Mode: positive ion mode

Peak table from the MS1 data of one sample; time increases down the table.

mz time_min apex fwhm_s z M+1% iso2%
175.023 1.43 4.8e1 9 - - -
113.967 1.44 1.7e1 5 - - -
419.947 1.45 4.0e1 5 - - -
147.033 1.45 1.8e1 4 - - -
130.050 1.48 4.6e1 4 - - -
148.061 1.48 3.9e1 7 - - -
123.010 1.49 4.2e1 4 - - -
187.022 1.49 4.2e1 5 - - -
452.955 1.49 4.2e1 4 - - -
147.078 1.49 1.7e1 6 - - -
446.998 1.49 1.6e1 5 - - -
450.951 1.50 7.3e1 3 - - -
222.055 1.50 7.1e1 4 - - -
165.054 1.50 6.5e1 10 - - -
420.999 1.50 6.1e1 4 - - -
244.983 1.50 5.1e1 4 - - -
170.017 1.50 3.9e1 4 - - -
431.007 1.50 3.8e1 3 - - -
463.951 1.50 3.3e1 3 - - -
247.120 1.50 3.3e1 4 - - -
544.032 1.50 1.9e1 3 - - -
299.941 1.50 1.5e1 3 - - -
431.927 1.51 2.0e1 5 - - -
440.958 1.52 6.1e1 3 - - -
187.108 1.52 2.8e1 7 - - -
683.877 1.52 1.4e1 4 - - -
111.013 1.53 6.9e1 4 - - -
230.983 1.53 6.4e1 4 - - -
157.013 1.53 5.5e1 8 - - -
263.947 1.53 2.7e1 4 - - -
287.962 1.53 2.5e1 5 - - -
673.135 1.55 7.1e1 3 1 20 -
175.111 1.55 1.9e1 2 - - -
201.957 1.55 1.8e1 5 - - -
229.147 1.56 7.5e1 4 - - -
675.117 1.56 1.4e1 4 - - -
128.954 1.57 1.9e1 4 - - -
230.155 1.57 1.4e1 5 - - -
348.055 1.59 3.2e1 6 - - -
188.092 1.61 2.8e1 6 - - -
127.039 1.62 2.2e1 5 - - -
148.061 1.62 1.8e1 4 - - -
211.964 1.62 1.7e1 4 - - -
256.118 1.64 2.9e1 8 - - -
130.054 1.65 7.2e1 14 - - -
228.963 1.65 3.1e1 3 - - -
127.042 1.65 2.6e1 17 - - -
139.003 1.65 2.0e1 7 - - -
114.974 1.67 1.4e1 3 - - -
143.958 1.69 1.3e1 4 - - -
128.954 1.70 2.2e1 4 - - -
148.057 1.70 1.5e1 5 - - -
130.971 1.72 2.7e1 13 - - -
145.929 1.72 1.5e1 5 - - -
141.962 1.73 5.6e1 15 - - -
143.962 1.74 1.8e1 6 - - -
186.954 1.75 1.5e1 8 - - -
323.572 1.81 2.3e1 5 - - -
290.561 1.81 1.9e1 3 - - -
793.989 1.81 1.3e1 4 - - -
696.017 1.82 4.7e1 3 - - -
635.159 1.83 3.1e1 2 - - -
128.954 1.83 2.2e1 2 - - -
673.119 1.83 2.1e1 3 - - -
217.113 1.83 1.4e1 5 - - -
153.075 1.83 1.4e1 3 - - -
245.066 1.84 6.4e1 4 - - -
417.005 1.85 2.4e1 3 - - -
283.117 1.86 1.3e1 5 - - -
615.110 1.88 6.9e1 3 - - -
147.046 1.88 6.2e1 4 - - -
538.085 1.88 5.3e1 4 - - -
289.962 1.88 4.3e1 4 - - -
119.050 1.88 4.1e1 4 - - -
259.038 1.88 2.5e1 6 - - -
275.556 1.88 2.4e1 3 - - -
308.568 1.88 2.3e1 4 - - -
241.148 1.89 6.3e1 5 - - -
189.952 1.89 3.5e1 5 - - -
275.006 1.89 3.3e1 7 - - -
667.035 1.89 3.0e1 5 - - -
152.057 1.89 6.3e1 5 - - -
407.976 1.89 5.5e1 3 - - -
449.197 1.90 2.5e1 5 - - -
279.085 1.90 1.4e1 6 - - -
158.965 1.91 4.5e1 9 - - -
189.123 1.92 3.4e1 3 - - -
205.030 1.92 3.3e1 7 - - -
159.030 1.92 2.8e1 7 - - -
233.139 1.92 2.7e1 2 - - -
130.969 1.92 2.5e1 3 - - -
170.044 1.93 2.8e1 4 - - -
357.197 1.97 1.7e1 3 - - -
269.605 1.98 5.7e1 4 - - -
121.068 1.98 5.3e1 4 - - -
269.933 1.99 4.6e1 4 - - -
219.131 1.99 3.7e1 4 - - -
269.366 1.99 2.2e1 4 - - -
141.962 2.00 4.1e1 13 - - -
649.162 2.01 3.1e1 3 - - -
116.073 2.03 4.8e1 5 - - -
258.138 2.03 3.7e1 5 - - -
133.106 2.04 7.4e1 4 - - -
385.237 2.04 1.6e1 4 - - -
186.074 2.06 2.2e1 2 - - -
130.970 2.10 4.5e1 4 - - -
475.957 2.10 1.8e1 4 - - -
385.976 2.11 7.5e1 4 - - -
355.042 2.11 2.9e1 4 - - -
428.004 2.11 7.2e1 6 - - -
718.013 2.11 6.9e1 3 - - -
184.060 2.11 2.1e1 4 - - -
297.055 2.11 1.4e1 6 - - -
145.934 2.11 1.3e1 3 - - -
317.155 2.12 2.5e1 3 - - -
426.989 2.12 2.1e1 5 - - -
371.010 2.12 1.6e1 5 - - -
318.156 2.12 1.3e1 4 - - -
158.006 2.14 1.8e1 7 - - -
348.061 2.14 1.6e1 6 - - -
422.090 2.15 2.7e1 4 - - -
114.978 2.16 1.4e1 8 - - -
203.133 2.16 2.2e1 3 - - -
345.916 2.16 1.4e1 4 - - -
230.149 2.17 2.4e1 2 - - -
141.962 2.18 4.9e1 15 - - -
130.968 2.19 3.2e1 6 - - -
568.104 2.19 1.9e1 3 - - -
153.021 2.22 1.9e1 6 - - -
150.054 2.22 4.7e1 4 - - -
171.029 2.22 2.1e1 4 - - -
189.120 2.22 1.4e1 3 - - -
158.002 2.24 2.6e1 8 - - -
102.018 2.24 1.5e1 10 - - -
269.106 2.25 3.9e1 5 - - -
275.100 2.26 2.4e1 2 - - -
335.117 2.27 5.1e1 3 - - -
151.097 2.27 3.5e1 3 - - -
351.090 2.27 3.5e1 3 - - -
491.164 2.27 2.0e1 5 - - -
102.015 2.28 1.4e1 4 - - -
189.121 2.32 5.2e1 3 - - -
128.954 2.32 3.5e1 23 - - -
112.962 2.32 1.5e1 7 - - -
389.190 2.32 1.5e1 5 - - -
388.198 2.33 5.2e1 4 - - -
331.183 2.33 2.4e1 4 - - -
244.072 2.33 1.6e1 5 - - -
186.952 2.33 1.6e1 5 - - -
283.117 2.34 7.0e1 3 - - -
203.050 2.36 3.1e1 5 - - -
243.039 2.37 2.3e1 9 - - -
111.025 2.37 1.6e1 6 - - -
217.153 2.38 4.8e1 3 - - -
271.068 2.38 1.4e1 3 - - -
141.964 2.39 4.5e1 10 - - -
143.038 2.39 1.4e1 13 - - -
321.082 2.42 6.9e1 4 1 22 -
328.176 2.42 4.5e1 5 - - -
336.034 2.43 2.4e1 4 - - -
158.004 2.45 3.3e1 11 - - -
141.959 2.46 4.2e1 13 - - -
138.053 2.46 3.5e1 4 - - -
111.026 2.46 1.4e1 4 - - -
573.033 2.49 5.6e1 4 - - -
574.049 2.50 3.9e1 5 - - -
116.073 2.50 3.5e1 3 - - -
281.055 2.50 2.7e1 3 - - -
288.189 2.50 2.0e1 5 - - -
189.957 2.52 2.2e1 4 - - -
131.051 2.55 5.3e1 4 - - -
103.059 2.55 3.8e1 3 - - -
206.046 2.55 3.4e1 3 - - -
534.178 2.55 2.2e1 3 - - -
746.302 2.55 2.5e1 4 - - -
522.214 2.56 2.5e1 2 - - -
127.043 2.57 3.0e1 3 - - -
362.140 2.57 1.5e1 2 - - -
113.968 2.58 5.5e1 32 - - -
179.070 2.59 4.2e1 3 - - -
137.061 2.60 7.0e1 4 1 7 -
348.154 2.60 2.1e1 3 - - -
111.024 2.60 1.7e1 19 - - -
745.317 2.60 5.9e1 4 - - -
128.953 2.60 3.7e1 4 - - -
141.962 2.61 3.8e1 12 - - -
158.004 2.61 3.1e1 6 - - -
215.137 2.62 1.3e1 7 - - -
369.976 2.64 5.6e1 4 - - -
169.051 2.65 1.5e1 3 - - -
203.136 2.66 7.8e1 4 - - -
217.098 2.66 3.1e1 2 - - -
123.046 2.67 2.5e1 4 - - -
165.054 2.68 4.4e1 3 - - -
114.974 2.68 1.4e1 4 - - -
182.079 2.68 1.3e1 3 - - -
186.960 2.70 2.4e1 5 - - -
319.024 2.71 2.1e1 6 - - -
404.130 2.73 2.1e1 3 - - -
201.119 2.73 1.8e1 3 - - -
